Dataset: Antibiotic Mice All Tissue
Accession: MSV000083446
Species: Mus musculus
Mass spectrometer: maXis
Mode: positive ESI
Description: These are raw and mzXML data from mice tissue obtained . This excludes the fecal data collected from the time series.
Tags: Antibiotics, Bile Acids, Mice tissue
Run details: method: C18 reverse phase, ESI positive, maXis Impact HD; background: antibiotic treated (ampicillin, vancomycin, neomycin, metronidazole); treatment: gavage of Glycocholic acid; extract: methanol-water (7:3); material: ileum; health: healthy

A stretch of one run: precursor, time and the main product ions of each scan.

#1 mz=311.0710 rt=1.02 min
peaks = [
    (113.0104, 10),
    (131.0174, 10),
    (136.0751, 10),
    (149.0225, 13),
    (167.0271, 25),
    (178.0477, 9),
    (185.0233, 6),
    (185.0434, 14),
    (195.0247, 7),
    (197.0220, 7),
    (203.0493, 100),
    (204.0512, 16),
    (205.0499, 11),
    (211.0004, 7),
    (214.0040, 6),
    (239.0526, 12),
    (255.0807, 9),
    (257.0551, 7)
]

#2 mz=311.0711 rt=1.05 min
peaks = [
    (112.0352, 4),
    (113.0090, 6),
    (120.0830, 5),
    (131.0193, 15),
    (132.0216, 6),
    (136.0772, 10),
    (149.0178, 5),
    (167.0277, 8),
    (185.0354, 13),
    (195.0189, 7),
    (203.0505, 100),
    (204.0461, 21),
    (205.0455, 15),
    (214.0446, 9),
    (239.0496, 19),
    (240.0533, 6),
    (255.0892, 8),
    (257.0499, 8)
]

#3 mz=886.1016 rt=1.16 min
peaks = [
    (127.0534, 8),
    (149.0333, 12),
    (174.9968, 5),
    (175.1049, 6),
    (265.0789, 100),
    (266.0845, 10),
    (376.2205, 5),
    (425.0915, 7),
    (494.1963, 5),
    (551.0469, 5),
    (591.1766, 5),
    (601.3222, 5),
    (644.0222, 18),
    (718.4271, 5),
    (731.4821, 6),
    (767.1729, 6),
    (795.7628, 6)
]

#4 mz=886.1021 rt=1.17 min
peaks = [
    (132.1018, 3),
    (149.0337, 4),
    (265.0784, 100),
    (266.0805, 20),
    (362.1845, 3),
    (475.1515, 4),
    (644.0137, 23),
    (645.0126, 7),
    (650.6240, 3),
    (700.1341, 3),
    (706.9200, 4),
    (733.4525, 3),
    (759.9851, 4),
    (765.8646, 5),
    (783.5479, 3),
    (787.2603, 4)
]

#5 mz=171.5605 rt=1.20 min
peaks = [
    (110.0213, 27),
    (116.0708, 23),
    (123.0415, 39),
    (127.0531, 69),
    (133.0292, 26),
    (142.0375, 43),
    (149.0329, 50),
    (153.0663, 24),
    (157.0429, 20),
    (159.0614, 68),
    (160.0439, 24),
    (167.0315, 100)
]

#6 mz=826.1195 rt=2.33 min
peaks = [
    (132.0893, 1),
    (138.0541, 3),
    (146.0560, 2),
    (188.0706, 62),
    (189.0752, 9),
    (203.1329, 2),
    (204.0825, 1),
    (205.0956, 24),
    (206.1019, 2),
    (621.8820, 1),
    (622.0309, 100),
    (623.0324, 11),
    (624.0425, 2)
]

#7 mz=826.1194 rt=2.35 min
peaks = [
    (146.0590, 2),
    (159.0945, 1),
    (188.0702, 58),
    (189.0733, 7),
    (203.1384, 1),
    (205.0972, 18),
    (206.1004, 3),
    (621.8994, 2),
    (622.0301, 100),
    (623.0353, 14),
    (624.0416, 3)
]

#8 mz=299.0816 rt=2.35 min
peaks = [
    (97.0306, 7),
    (109.1048, 3),
    (119.0314, 4),
    (119.9829, 3),
    (126.0596, 3),
    (135.0275, 4),
    (136.0624, 100),
    (137.0613, 12),
    (152.0574, 38),
    (153.0412, 3),
    (155.0893, 3),
    (165.1110, 2),
    (182.1181, 3),
    (185.0934, 3),
    (187.0708, 2),
    (187.1074, 35),
    (215.1413, 3),
    (255.1260, 3)
]

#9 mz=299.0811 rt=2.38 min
peaks = [
    (84.0480, 5),
    (110.0379, 9),
    (119.0322, 7),
    (122.0664, 3),
    (126.0539, 7),
    (129.1006, 4),
    (130.0797, 4),
    (135.0284, 12),
    (136.0610, 100),
    (137.0686, 8),
    (140.0806, 4),
    (152.0576, 90),
    (153.0453, 13),
    (183.1514, 4),
    (187.1084, 30),
    (188.1107, 6),
    (210.1176, 4),
    (211.1380, 4)
]

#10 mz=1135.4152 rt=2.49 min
peaks = [
    (139.0640, 5),
    (204.0888, 28),
    (233.0577, 6),
    (256.0776, 10),
    (274.0921, 88),
    (275.0950, 12),
    (292.1018, 100),
    (293.1074, 15),
    (366.1386, 72),
    (367.1408, 11),
    (454.1500, 10),
    (657.1399, 9),
    (657.2301, 61),
    (658.2438, 24),
    (659.2471, 7),
    (803.3215, 10),
    (984.3600, 6),
    (1077.4282, 6)
]

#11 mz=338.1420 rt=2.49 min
peaks = [
    (93.0463, 5),
    (98.0259, 8),
    (103.0561, 11),
    (115.0525, 7),
    (118.0675, 8),
    (120.0809, 100),
    (121.0877, 11),
    (130.0642, 11),
    (142.0632, 6),
    (146.0610, 46),
    (148.0564, 7),
    (153.0664, 6),
    (170.0639, 5),
    (177.1017, 12),
    (188.0693, 12),
    (208.0880, 7),
    (235.1010, 5),
    (302.1107, 6)
]

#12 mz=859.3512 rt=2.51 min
peaks = [
    (145.0513, 13),
    (163.0613, 21),
    (168.0660, 11),
    (173.0940, 9),
    (186.0779, 8),
    (204.0859, 100),
    (205.0913, 6),
    (274.0893, 15),
    (274.1386, 7),
    (292.0994, 8),
    (325.1133, 17),
    (366.1352, 36),
    (397.2061, 6),
    (431.2164, 8),
    (454.7179, 7),
    (528.1954, 21),
    (704.3450, 48),
    (705.3580, 17)
]
